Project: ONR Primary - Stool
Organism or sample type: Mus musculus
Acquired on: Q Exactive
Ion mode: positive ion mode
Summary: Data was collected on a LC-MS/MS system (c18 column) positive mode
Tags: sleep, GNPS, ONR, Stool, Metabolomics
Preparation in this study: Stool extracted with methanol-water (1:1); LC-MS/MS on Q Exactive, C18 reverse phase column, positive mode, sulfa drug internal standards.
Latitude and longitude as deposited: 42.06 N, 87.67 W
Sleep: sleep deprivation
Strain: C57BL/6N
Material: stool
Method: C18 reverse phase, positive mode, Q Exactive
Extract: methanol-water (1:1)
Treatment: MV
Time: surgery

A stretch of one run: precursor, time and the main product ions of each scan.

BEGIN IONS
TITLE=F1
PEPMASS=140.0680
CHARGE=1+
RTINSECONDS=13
74.0966 43
80.9451 14
82.0139 26
98.9555 4
100.0243 100
114.0891 5
116.9660 52
116.9720 9
118.0348 31
140.0680 67
END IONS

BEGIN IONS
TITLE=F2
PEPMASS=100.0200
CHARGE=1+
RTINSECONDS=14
58.9982 84
59.9990 4
77.0085 63
82.0138 100
83.0143 5
95.0188 12
END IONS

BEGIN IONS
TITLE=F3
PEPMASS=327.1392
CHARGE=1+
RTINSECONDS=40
68.0746 6
70.0654 14
84.0809 9
111.0384 8
140.9770 9
327.1420 100
END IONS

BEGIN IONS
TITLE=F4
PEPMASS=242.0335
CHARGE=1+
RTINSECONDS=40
51.9564 6
70.0655 7
84.0445 8
84.0808 11
86.0964 10
124.0392 8
124.0755 9
178.0493 7
186.9636 7
188.0229 14
223.1052 8
224.0901 22
242.0332 100
END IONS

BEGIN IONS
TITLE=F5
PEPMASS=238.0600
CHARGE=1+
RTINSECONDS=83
55.9352 4
72.9782 5
79.9551 5
84.9602 12
186.0684 9
193.0412 100
221.0365 64
END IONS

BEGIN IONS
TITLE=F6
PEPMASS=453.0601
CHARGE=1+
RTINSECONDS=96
63.9117 6
238.0387 28
264.0172 98
282.0279 100
453.0601 30
END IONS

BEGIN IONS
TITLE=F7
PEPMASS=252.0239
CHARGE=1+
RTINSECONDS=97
115.0198 5
163.0871 4
207.0765 6
233.0928 33
252.0242 100
END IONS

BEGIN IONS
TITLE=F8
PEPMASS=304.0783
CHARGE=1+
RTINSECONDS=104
82.9579 5
82.9917 6
84.9697 6
86.0965 10
133.9501 6
171.0577 6
219.9721 7
223.9840 6
225.9549 6
226.1649 6
237.9784 8
256.0471 6
261.9855 6
264.0175 65
271.1142 7
282.0286 56
304.0783 100
END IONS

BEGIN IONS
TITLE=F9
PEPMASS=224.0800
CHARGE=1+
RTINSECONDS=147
67.0545 9
125.0152 97
153.0700 5
163.0311 10
165.0104 5
179.0620 61
189.0465 9
206.0728 14
207.0571 100
208.0604 5
224.0833 19
END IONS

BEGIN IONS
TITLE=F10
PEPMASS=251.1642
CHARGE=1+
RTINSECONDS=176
81.0700 54
83.0856 27
93.0699 38
95.0854 36
105.0700 26
107.0855 68
109.0647 31
121.0648 22
121.1014 25
123.0807 25
131.0858 22
133.1012 22
135.0804 84
145.1013 40
147.1167 36
150.1275 38
151.1119 27
159.0806 24
159.1168 21
163.1484 25
173.1325 54
179.1068 71
187.1485 33
191.1432 70
205.1591 24
215.1425 46
233.1537 52
251.1618 100
END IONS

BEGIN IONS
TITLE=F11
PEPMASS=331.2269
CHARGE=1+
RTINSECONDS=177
67.8923 5
81.0700 7
84.0809 11
105.0704 8
107.0859 8
109.1014 12
119.0859 11
121.1010 12
131.0853 10
133.1010 7
145.1017 8
147.1171 8
197.0756 7
203.1429 6
211.1479 8
229.0981 9
240.1028 6
272.1858 8
273.1840 10
285.1852 8
307.1082 6
331.2265 100
END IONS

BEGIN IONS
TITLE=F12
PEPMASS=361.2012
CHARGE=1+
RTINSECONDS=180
70.0655 8
88.9202 5
93.0699 8
95.0854 7
97.1004 5
105.0699 6
119.0851 7
131.0858 5
133.8305 5
145.1009 9
147.0811 6
151.0757 11
159.1170 7
161.0972 6
173.0963 8
186.0915 6
191.1070 29
271.1681 6
278.9389 5
297.1862 9
315.1980 9
317.1735 36
325.1809 7
330.2228 6
343.1906 25
361.2047 100
END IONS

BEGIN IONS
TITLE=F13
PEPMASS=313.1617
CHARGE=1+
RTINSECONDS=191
77.9282 6
82.0726 7
120.8736 7
123.0436 6
124.0760 11
313.1596 100
END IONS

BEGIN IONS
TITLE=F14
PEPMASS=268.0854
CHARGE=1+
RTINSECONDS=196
95.0854 5
107.0490 5
171.0328 5
173.0965 7
187.1127 4
189.0446 5
197.0958 5
209.1319 4
227.0587 42
245.0695 100
250.1437 4
263.0800 41
END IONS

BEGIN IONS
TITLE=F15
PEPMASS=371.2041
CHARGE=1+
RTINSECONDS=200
80.0095 5
84.0716 6
84.0812 7
107.0863 5
161.0588 5
284.0880 5
309.0804 5
371.2049 100
END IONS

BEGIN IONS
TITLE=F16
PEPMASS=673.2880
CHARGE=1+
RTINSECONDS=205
163.0606 10
180.1018 5
204.0630 15
205.0711 19
227.0556 10
285.1592 9
317.1250 5
319.1065 10
329.1468 19
343.1648 35
344.1727 100
345.1772 9
361.1162 46
501.1876 19
641.2579 17
673.2911 26
END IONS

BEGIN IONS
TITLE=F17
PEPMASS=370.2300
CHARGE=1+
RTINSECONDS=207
55.0544 2
66.9755 2
71.0492 2
71.9587 2
81.0698 3
110.0710 3
145.1012 3
326.0780 3
344.0875 3
370.2271 100
END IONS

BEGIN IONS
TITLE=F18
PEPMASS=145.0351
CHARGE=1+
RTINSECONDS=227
84.9597 15
97.0076 7
121.9661 13
122.0192 100
END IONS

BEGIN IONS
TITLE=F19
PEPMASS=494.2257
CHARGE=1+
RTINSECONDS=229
202.0837 100
325.1529 8
369.1406 5
494.2265 81
END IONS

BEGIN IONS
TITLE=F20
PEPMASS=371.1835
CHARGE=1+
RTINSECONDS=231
83.0862 4
84.0811 4
93.0703 4
98.1256 4
107.0853 4
143.8983 4
174.1499 7
353.2480 8
371.1852 100
END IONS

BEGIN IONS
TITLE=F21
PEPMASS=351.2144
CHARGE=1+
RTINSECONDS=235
85.9124 3
145.1007 4
169.1021 3
182.7822 3
248.7771 4
333.2058 15
334.2363 4
351.2112 100
END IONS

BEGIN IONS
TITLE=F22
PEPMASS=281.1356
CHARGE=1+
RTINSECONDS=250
107.0494 11
133.0648 16
156.0774 2
161.0596 3
281.1368 100
END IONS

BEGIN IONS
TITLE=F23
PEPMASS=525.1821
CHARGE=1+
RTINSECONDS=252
409.2033 22
427.2150 79
428.2220 7
445.2256 100
446.2297 14
525.1840 21
END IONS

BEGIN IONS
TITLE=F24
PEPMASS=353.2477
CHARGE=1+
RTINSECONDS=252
81.0701 7
95.0856 8
101.0596 5
105.0700 6
107.0856 6
109.1013 5
119.0853 9
123.0805 6
131.0859 5
143.0857 8
145.1013 6
157.1006 8
159.1167 10
169.1015 5
183.1171 5
197.1328 7
211.1484 12
225.1638 5
227.1440 4
235.1482 6
241.1583 5
243.1749 5
252.1879 6
253.1593 5
277.1942 5
335.2370 25
336.2409 9
353.2497 100
END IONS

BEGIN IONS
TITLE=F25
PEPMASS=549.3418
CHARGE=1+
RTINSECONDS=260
299.1746 39
300.1824 100
301.1870 7
424.2595 7
425.2685 12
549.3418 27
END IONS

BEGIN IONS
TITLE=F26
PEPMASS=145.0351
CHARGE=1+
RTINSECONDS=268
84.9598 12
97.0076 8
121.9661 16
122.0192 100
END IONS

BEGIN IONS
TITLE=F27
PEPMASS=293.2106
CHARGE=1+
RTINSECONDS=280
55.0547 13
67.0545 28
71.0859 16
79.0544 24
81.0701 40
93.0700 30
95.0492 52
95.0854 51
99.0805 12
105.0699 15
107.0857 15
108.0807 30
109.0651 12
109.1012 31
119.0856 30
121.1014 33
133.1014 15
135.1175 11
145.1013 15
147.1171 16
149.0957 11
151.1119 65
163.1122 35
165.1282 12
168.1020 49
177.1278 11
275.2008 31
293.2081 100
END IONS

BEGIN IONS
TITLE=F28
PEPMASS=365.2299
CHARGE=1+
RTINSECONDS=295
81.0698 9
126.0526 83
240.2321 51
262.2141 71
307.2715 100
308.2729 5
365.2302 81
END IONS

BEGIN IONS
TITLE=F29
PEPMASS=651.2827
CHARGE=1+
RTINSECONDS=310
89.0594 7
123.9643 4
180.1021 37
231.1750 4
231.7354 4
333.1261 6
347.1036 20
359.1046 23
365.1162 100
366.1204 4
472.1863 5
610.3671 5
651.2808 15
END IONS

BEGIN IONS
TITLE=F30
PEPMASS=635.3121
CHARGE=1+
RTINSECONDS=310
180.1018 10
224.0598 23
242.0702 7
331.1323 18
343.1413 8
349.1434 100
350.1478 10
367.1542 28
385.1440 8
456.2155 11
510.2256 17
END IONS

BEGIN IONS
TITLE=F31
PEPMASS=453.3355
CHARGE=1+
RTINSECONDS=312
81.0700 39
93.0700 27
95.0854 100
105.0699 31
107.0854 53
109.1012 83
111.0805 41
119.0854 47
121.1010 55
123.1170 24
133.1011 47
135.1166 39
145.1012 51
147.1167 50
149.1324 42
159.1167 58
161.1323 47
171.1173 35
173.1319 51
175.1487 43
187.1483 75
189.1635 53
199.1482 31
201.1636 60
203.1796 31
233.1537 49
435.3257 37
453.3393 68
END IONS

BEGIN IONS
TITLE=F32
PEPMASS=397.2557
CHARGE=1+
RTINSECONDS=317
63.9832 4
81.0702 6
95.0855 6
105.0697 6
107.0856 8
161.1330 5
163.1481 5
287.3481 5
397.2563 100
END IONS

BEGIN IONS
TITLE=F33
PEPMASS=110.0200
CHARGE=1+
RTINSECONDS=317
67.0545 8
77.9989 12
87.0041 100
88.0041 6
96.0092 11
END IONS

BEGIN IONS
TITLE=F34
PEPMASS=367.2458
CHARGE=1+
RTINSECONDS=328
57.0531 4
67.0548 4
68.0145 5
81.0700 6
95.0860 5
107.0851 6
115.0318 6
117.1280 5
131.0276 5
212.1976 5
234.8398 5
293.2104 6
305.3327 5
367.2448 100
END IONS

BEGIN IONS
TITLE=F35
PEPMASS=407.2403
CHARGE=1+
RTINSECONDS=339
81.0699 5
84.0810 7
93.0700 4
95.0855 13
107.0856 4
119.0854 5
121.1011 6
133.1011 5
145.1011 8
147.1166 6
159.1163 7
161.1321 5
173.1324 5
187.1487 3
189.1624 3
213.1643 4
407.2401 100
END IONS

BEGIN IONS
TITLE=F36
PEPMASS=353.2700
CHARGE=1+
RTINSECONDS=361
239.2111 4
278.7370 3
353.2657 100
END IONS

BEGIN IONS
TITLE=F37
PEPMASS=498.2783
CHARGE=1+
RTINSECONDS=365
86.0908 4
156.8880 4
212.9774 4
313.2726 5
498.2727 100
END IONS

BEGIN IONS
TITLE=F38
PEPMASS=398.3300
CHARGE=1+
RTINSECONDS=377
60.0816 14
85.0285 100
398.3248 42
END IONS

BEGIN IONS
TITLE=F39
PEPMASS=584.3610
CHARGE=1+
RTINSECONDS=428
84.9597 12
543.3340 18
561.3459 100
562.3497 15
579.3548 5
END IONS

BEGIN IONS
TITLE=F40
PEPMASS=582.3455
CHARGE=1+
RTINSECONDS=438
84.9598 8
541.3196 22
559.3298 100
560.3344 19
577.3422 4
END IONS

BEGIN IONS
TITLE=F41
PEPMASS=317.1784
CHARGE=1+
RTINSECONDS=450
56.9654 3
64.9416 2
225.9402 3
244.2130 3
258.8371 3
317.1782 100
END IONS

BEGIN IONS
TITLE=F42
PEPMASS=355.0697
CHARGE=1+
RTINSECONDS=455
61.0109 6
73.0470 41
75.0263 5
79.0212 6
91.0573 100
93.0368 15
95.0160 19
117.0731 11
131.0893 12
268.9762 9
285.0096 51
286.0092 4
303.0208 5
331.3015 4
355.0692 37
END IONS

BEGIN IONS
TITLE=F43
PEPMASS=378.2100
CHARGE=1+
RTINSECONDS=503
333.1513 11
335.1665 59
337.1821 100
338.1866 11
353.1781 5
355.1931 82
356.1967 5
378.2097 5
END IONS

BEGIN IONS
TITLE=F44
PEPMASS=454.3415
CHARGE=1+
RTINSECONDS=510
62.9447 4
172.0494 16
305.2809 7
332.3311 4
454.3412 100
END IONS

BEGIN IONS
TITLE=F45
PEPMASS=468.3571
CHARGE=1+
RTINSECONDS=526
71.9508 2
155.1289 2
186.0651 15
305.2800 11
348.3872 3
468.3565 100
END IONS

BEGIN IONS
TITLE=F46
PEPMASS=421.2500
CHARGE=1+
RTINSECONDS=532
335.1664 22
337.1814 23
339.1977 27
355.1950 14
357.2083 100
358.2139 11
375.2193 34
380.2246 9
END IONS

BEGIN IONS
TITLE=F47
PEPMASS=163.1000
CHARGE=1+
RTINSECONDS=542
72.9373 34
90.9477 15
113.9636 100
131.9741 51
133.9534 5
163.0978 34
END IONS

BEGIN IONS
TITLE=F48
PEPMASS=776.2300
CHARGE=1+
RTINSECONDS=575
73.0471 52
91.0574 100
149.0449 12
167.0556 35
223.0634 30
225.0428 30
239.0951 5
268.9777 5
281.0510 12
283.0296 6
285.0097 61
297.0834 5
299.0608 76
300.0627 6
303.0196 4
355.0697 76
356.0722 6
359.0290 42
360.0288 6
371.1018 12
373.0797 5
429.0893 15
END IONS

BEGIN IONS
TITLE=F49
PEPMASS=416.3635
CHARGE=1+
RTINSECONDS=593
150.0678 24
151.0753 100
152.0808 6
177.0915 16
191.1069 31
205.1231 5
416.3643 67
END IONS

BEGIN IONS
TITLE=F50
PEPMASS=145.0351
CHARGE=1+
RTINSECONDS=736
62.9294 6
84.9597 17
97.0076 7
121.9661 26
122.0191 100
END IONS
